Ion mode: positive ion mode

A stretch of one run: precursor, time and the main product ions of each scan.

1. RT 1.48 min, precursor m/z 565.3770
[128.1131,39]
[133.1034,44]
[136.1168,62]
[155.0916,38]
[169.1077,63]
[182.1232,100]
[183.1197,38]
[209.1213,49]
[253.1624,81]
[272.1322,44]

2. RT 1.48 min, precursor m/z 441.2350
[105.0746,49]
[115.0511,35]
[120.0857,42]
[185.0765,45]
[257.1196,27]
[275.1009,35]
[280.2022,26]
[396.1454,30]
[438.2416,26]
[441.2328,100]

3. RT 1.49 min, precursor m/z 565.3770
[70.0677,44]
[84.0423,40]
[105.0750,46]
[136.1207,55]
[157.1076,39]
[162.0931,44]
[182.1192,100]
[183.1245,39]
[219.1275,52]
[383.0692,66]

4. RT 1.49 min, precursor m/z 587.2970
[203.0578,7]
[217.1299,6]
[241.0853,10]
[243.1021,8]
[313.1865,24]
[407.2267,22]
[408.2360,8]
[409.2452,13]
[421.1578,19]
[587.2944,100]

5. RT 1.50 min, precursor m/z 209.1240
[70.0690,4]
[77.0424,17]
[91.0559,6]
[95.0537,14]
[96.9629,5]
[107.0534,100]
[108.0571,8]
[135.0866,12]
[140.0569,6]
[169.0820,4]

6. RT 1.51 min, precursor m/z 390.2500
[91.0588,10]
[103.0583,11]
[105.0736,29]
[117.0622,11]
[120.0853,58]
[130.0707,21]
[131.0781,10]
[132.0856,100]
[188.1493,70]
[231.1561,17]

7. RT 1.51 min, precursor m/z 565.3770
[70.0677,18]
[91.0587,31]
[119.0913,27]
[136.1189,34]
[182.1243,51]
[186.0946,19]
[209.1341,26]
[322.1310,21]
[339.0733,47]
[383.0696,100]

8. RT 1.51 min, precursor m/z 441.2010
[77.0422,9]
[105.0739,100]
[107.0524,11]
[115.0603,21]
[133.0697,44]
[135.0834,23]
[145.0716,13]
[193.0376,17]
[211.0498,19]
[441.1978,32]

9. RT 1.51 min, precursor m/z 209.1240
[77.0426,12]
[91.0597,7]
[95.0539,6]
[96.9659,3]
[107.0529,100]
[108.0564,6]
[115.0599,4]
[135.0861,16]

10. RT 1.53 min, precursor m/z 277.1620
[103.0582,45]
[115.0580,25]
[119.0729,34]
[130.0681,40]
[132.9094,96]
[133.9166,100]
[149.9115,40]
[150.9195,41]
[167.9236,26]
[180.9295,26]

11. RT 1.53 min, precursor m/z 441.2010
[79.0577,14]
[103.0594,15]
[105.0747,100]
[107.0537,20]
[115.0595,12]
[133.0695,57]
[135.0850,25]
[193.0382,20]
[211.0486,17]
[213.1030,12]

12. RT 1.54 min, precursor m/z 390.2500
[103.0584,8]
[105.0740,26]
[117.0628,10]
[120.0855,70]
[130.0698,19]
[131.0762,8]
[132.0856,100]
[133.0893,8]
[188.1493,63]
[231.1585,14]

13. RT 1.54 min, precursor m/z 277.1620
[91.0574,30]
[117.0624,36]
[120.0860,33]
[130.0708,20]
[132.9084,54]
[133.9141,100]
[149.9127,41]
[150.9186,71]
[151.9296,30]
[167.9242,44]

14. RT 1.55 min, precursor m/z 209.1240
[70.0689,4]
[77.0425,12]
[79.0578,9]
[91.0570,4]
[94.0631,4]
[95.0531,12]
[107.0528,100]
[108.0566,9]
[135.0861,16]
[153.0746,5]

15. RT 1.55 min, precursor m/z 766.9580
[70.0690,16]
[84.0843,13]
[115.0914,17]
[136.0804,43]
[153.1429,12]
[154.1287,57]
[185.1355,15]
[199.1499,100]
[226.1264,17]
[544.3010,11]

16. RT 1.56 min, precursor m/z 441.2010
[70.0707,20]
[96.0842,32]
[103.0591,25]
[105.0719,100]
[133.0677,43]
[163.0285,29]
[185.0738,21]
[198.0593,16]
[301.1537,19]
[340.0899,16]

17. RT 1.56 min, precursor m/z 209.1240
[77.0420,9]
[91.0590,10]
[95.0529,13]
[96.9629,7]
[98.0649,7]
[107.0535,100]
[108.0568,12]
[135.0840,16]
[154.0777,8]
[165.0759,10]

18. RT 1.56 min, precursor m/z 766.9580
[70.0686,20]
[84.0838,19]
[115.0898,27]
[136.0794,34]
[154.1279,65]
[185.1325,11]
[198.1291,13]
[199.1504,100]
[226.1255,20]
[544.2935,13]

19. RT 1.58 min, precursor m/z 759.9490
[70.0682,17]
[84.0480,9]
[86.0999,16]
[115.0898,10]
[136.0800,41]
[140.1111,52]
[141.1145,10]
[183.1544,34]
[185.1352,100]
[211.1493,11]

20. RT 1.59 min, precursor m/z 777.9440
[84.0473,48]
[84.0831,28]
[86.1011,44]
[102.0597,53]
[136.0814,88]
[154.1267,100]
[185.1385,31]
[199.1510,69]
[594.8057,22]
[768.9290,25]

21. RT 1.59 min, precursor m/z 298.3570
[130.0695,4]
[141.0769,4]
[154.0720,4]
[158.1951,29]
[165.0770,3]
[184.2103,3]
[185.0789,2]
[186.2270,32]
[187.2318,2]
[298.3539,100]

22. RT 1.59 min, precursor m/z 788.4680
[70.0687,22]
[115.0908,40]
[136.0807,34]
[140.1114,57]
[154.1267,14]
[185.1342,100]
[186.1373,11]
[199.1500,17]
[226.1275,33]
[564.4111,11]

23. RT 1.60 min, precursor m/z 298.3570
[85.1067,5]
[91.0564,4]
[141.0724,7]
[154.0884,5]
[156.0900,4]
[158.1961,47]
[184.2132,5]
[186.2272,60]
[187.2334,5]
[298.3551,100]

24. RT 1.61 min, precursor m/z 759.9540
[70.0693,15]
[84.0484,9]
[102.0598,10]
[115.0911,20]
[136.0810,36]
[140.1125,50]
[183.1558,10]
[185.1335,100]
[226.1281,12]
[296.1697,9]

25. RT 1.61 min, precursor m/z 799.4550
[84.0481,42]
[102.0590,92]
[115.0904,26]
[136.0811,57]
[140.1116,61]
[153.1441,29]
[154.1271,100]
[185.1327,100]
[199.1518,31]
[799.4542,33]

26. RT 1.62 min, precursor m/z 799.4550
[84.0489,78]
[102.0590,100]
[136.0794,85]
[140.1104,60]
[154.1274,58]
[185.1348,63]
[199.1495,80]
[593.8049,39]
[594.2950,32]
[799.4562,68]

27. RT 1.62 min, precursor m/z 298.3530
[74.0622,6]
[82.0665,6]
[156.1824,7]
[158.1956,22]
[159.1973,13]
[167.0840,7]
[186.2284,38]
[216.9577,5]
[242.1647,6]
[298.3564,100]

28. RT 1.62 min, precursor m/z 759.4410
[70.0693,13]
[84.0484,8]
[86.0998,7]
[115.0916,17]
[136.0806,34]
[140.1115,49]
[185.1340,100]
[186.1368,9]
[226.1261,13]
[534.4065,13]

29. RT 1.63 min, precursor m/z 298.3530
[107.0653,9]
[120.0520,9]
[128.0643,22]
[156.1813,13]
[158.1973,60]
[169.0828,11]
[180.0899,9]
[186.2295,47]
[237.1099,13]
[298.3563,100]

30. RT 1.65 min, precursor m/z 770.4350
[84.0480,65]
[102.0584,88]
[136.0805,47]
[140.1116,100]
[185.1335,84]
[186.1362,17]
[454.2170,23]
[567.3021,30]
[730.3658,23]
[770.4362,19]

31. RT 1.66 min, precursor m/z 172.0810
[77.0389,12]
[101.0422,15]
[102.0454,10]
[103.0593,26]
[127.0582,13]
[128.0545,75]
[129.0590,12]
[130.0700,100]
[131.0764,14]
[154.0726,33]

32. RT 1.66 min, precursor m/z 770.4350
[84.0481,32]
[102.0596,51]
[136.0788,28]
[140.1124,64]
[141.1130,11]
[185.1351,100]
[186.1379,13]
[454.2163,14]
[567.3087,20]
[770.4299,14]

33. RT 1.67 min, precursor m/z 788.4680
[70.0692,26]
[84.0495,14]
[115.0896,35]
[136.0804,57]
[153.1433,17]
[154.1279,77]
[185.1321,20]
[199.1507,100]
[226.1248,33]
[310.1836,17]

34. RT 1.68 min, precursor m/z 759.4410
[70.0694,11]
[84.0481,10]
[86.1009,10]
[115.0911,26]
[136.0807,41]
[140.1118,49]
[185.1347,100]
[226.1258,17]
[523.2676,9]
[534.4001,11]

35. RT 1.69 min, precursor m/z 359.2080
[79.0592,11]
[97.0797,84]
[103.0583,45]
[107.0535,20]
[131.0541,10]
[153.0712,10]
[199.1269,10]
[211.1514,100]
[245.1362,29]
[359.2064,93]

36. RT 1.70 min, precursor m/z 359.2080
[97.0797,55]
[103.0585,51]
[107.0512,14]
[109.0791,14]
[131.0531,9]
[153.0723,13]
[211.1503,100]
[212.1504,8]
[245.1357,18]
[359.2058,94]

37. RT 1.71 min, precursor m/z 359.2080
[97.0787,83]
[103.0581,32]
[107.0547,16]
[109.0792,11]
[153.0719,9]
[168.0876,10]
[211.1508,100]
[212.1516,12]
[245.1347,22]
[359.2054,82]

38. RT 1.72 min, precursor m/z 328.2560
[74.0636,16]
[79.0569,7]
[102.0597,16]
[120.0702,6]
[209.8804,100]
[210.8809,18]
[211.8770,6]
[227.8904,45]
[228.8887,5]
[245.9002,11]

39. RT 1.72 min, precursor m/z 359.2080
[97.0804,57]
[103.0577,64]
[107.0542,22]
[109.0811,11]
[131.0544,12]
[168.0869,10]
[211.1521,95]
[212.1523,13]
[245.1368,21]
[359.2039,100]

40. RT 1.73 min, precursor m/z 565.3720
[70.0689,22]
[102.0577,41]
[105.0739,26]
[120.0706,100]
[155.0857,21]
[169.1100,35]
[180.1105,16]
[284.1400,18]
[309.1864,27]
[330.0905,39]

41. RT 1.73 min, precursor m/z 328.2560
[74.0635,11]
[91.0580,5]
[102.0597,9]
[120.0695,5]
[121.1049,4]
[209.8798,100]
[210.8808,13]
[211.8772,7]
[227.8905,29]
[245.9049,5]

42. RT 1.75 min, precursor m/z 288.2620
[70.0691,15]
[74.0645,19]
[77.0436,20]
[88.0784,100]
[91.0588,13]
[94.0713,20]
[120.0894,18]
[146.0989,13]
[182.0657,15]
[242.2546,20]

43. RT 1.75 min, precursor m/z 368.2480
[79.0596,39]
[91.0594,100]
[93.0713,55]
[105.0725,51]
[117.0731,41]
[167.0881,37]
[169.0984,42]
[181.1043,62]
[287.8585,56]
[289.8425,77]

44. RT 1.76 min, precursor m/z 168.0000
[91.0432,11]
[108.0072,9]
[109.0148,32]
[110.0229,16]
[124.0261,25]
[128.0674,9]
[135.0191,100]
[136.0257,37]
[152.0700,9]
[168.0027,23]

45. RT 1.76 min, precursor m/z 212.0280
[92.0530,10]
[108.0065,12]
[109.0147,22]
[110.0213,10]
[124.0262,21]
[135.0184,70]
[136.0256,38]
[165.9836,22]
[167.9990,100]
[169.9969,8]

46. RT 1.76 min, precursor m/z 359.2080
[77.0427,16]
[97.0799,56]
[103.0585,61]
[107.0545,19]
[109.0809,18]
[153.0726,15]
[166.0792,18]
[211.1512,88]
[212.1504,11]
[359.2054,100]

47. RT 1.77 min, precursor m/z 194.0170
[91.0594,21]
[102.0405,13]
[108.0074,50]
[109.0145,21]
[122.0087,34]
[135.0189,36]
[136.0245,63]
[138.9717,16]
[165.9833,100]
[194.0163,31]

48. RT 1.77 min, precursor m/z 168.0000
[77.0425,23]
[108.0063,35]
[109.0135,45]
[110.0224,32]
[124.0231,22]
[134.0095,15]
[135.0184,100]
[136.0264,49]
[137.0267,13]
[167.9995,16]

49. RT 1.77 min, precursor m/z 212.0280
[92.0545,8]
[108.0076,11]
[109.0143,23]
[124.0261,23]
[135.0185,71]
[136.0258,39]
[165.9832,25]
[167.9992,100]
[169.0007,7]
[169.9966,7]

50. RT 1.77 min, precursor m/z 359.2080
[79.0570,11]
[97.0786,47]
[103.0591,49]
[104.0610,12]
[107.0538,14]
[131.0498,14]
[169.0955,14]
[211.1483,100]
[245.1369,19]
[359.2076,81]

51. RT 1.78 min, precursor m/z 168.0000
[72.9416,11]
[77.0421,25]
[92.0544,18]
[108.0049,23]
[109.0156,40]
[110.0199,13]
[115.0596,16]
[135.0172,100]
[136.0239,26]
[152.0702,17]

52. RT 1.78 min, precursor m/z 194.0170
[107.0547,37]
[108.0060,64]
[120.9548,26]
[122.0142,34]
[124.0219,23]
[136.0231,42]
[138.9482,22]
[165.0717,28]
[165.9836,100]
[178.0298,27]

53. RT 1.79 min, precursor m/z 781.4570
[70.0686,21]
[84.0480,10]
[102.0602,12]
[115.0913,18]
[136.0807,40]
[140.1121,42]
[154.1253,13]
[185.1348,100]
[199.1477,10]
[226.1252,26]

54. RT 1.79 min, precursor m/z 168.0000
[66.0483,25]
[72.9400,22]
[96.9606,54]
[108.0079,22]
[109.0135,38]
[115.0575,20]
[124.0267,28]
[135.0172,100]
[136.0288,19]
[152.0625,21]

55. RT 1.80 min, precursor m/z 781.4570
[70.0695,18]
[84.0486,12]
[86.0995,11]
[115.0912,20]
[136.0794,58]
[140.1120,40]
[154.1271,19]
[185.1337,100]
[199.1495,20]
[226.1257,26]

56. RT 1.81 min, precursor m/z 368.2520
[91.0581,93]
[105.0750,100]
[117.0766,66]
[128.0663,73]
[129.0749,91]
[141.0760,63]
[142.0510,81]
[165.0681,65]
[166.0839,68]
[167.0899,74]

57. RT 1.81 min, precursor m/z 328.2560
[74.0642,36]
[95.0893,8]
[102.0595,36]
[120.0694,25]
[136.0668,17]
[209.8807,100]
[210.8830,15]
[211.8802,7]
[227.8910,37]
[245.9037,7]

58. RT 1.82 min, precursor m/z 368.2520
[91.0589,84]
[105.0740,87]
[128.0699,56]
[129.0746,100]
[141.0757,69]
[153.0800,64]
[155.0875,52]
[165.0700,55]
[167.0896,52]
[169.1044,62]

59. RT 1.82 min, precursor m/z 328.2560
[74.0633,24]
[93.0741,8]
[95.0895,11]
[102.0583,19]
[120.0695,14]
[136.0662,9]
[209.8807,100]
[210.8806,13]
[211.8785,8]
[227.8920,30]

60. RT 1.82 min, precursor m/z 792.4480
[84.0479,51]
[84.0821,28]
[102.0591,64]
[136.0806,60]
[140.1095,37]
[153.1448,26]
[154.1275,100]
[185.1366,32]
[199.1498,48]
[607.8267,27]
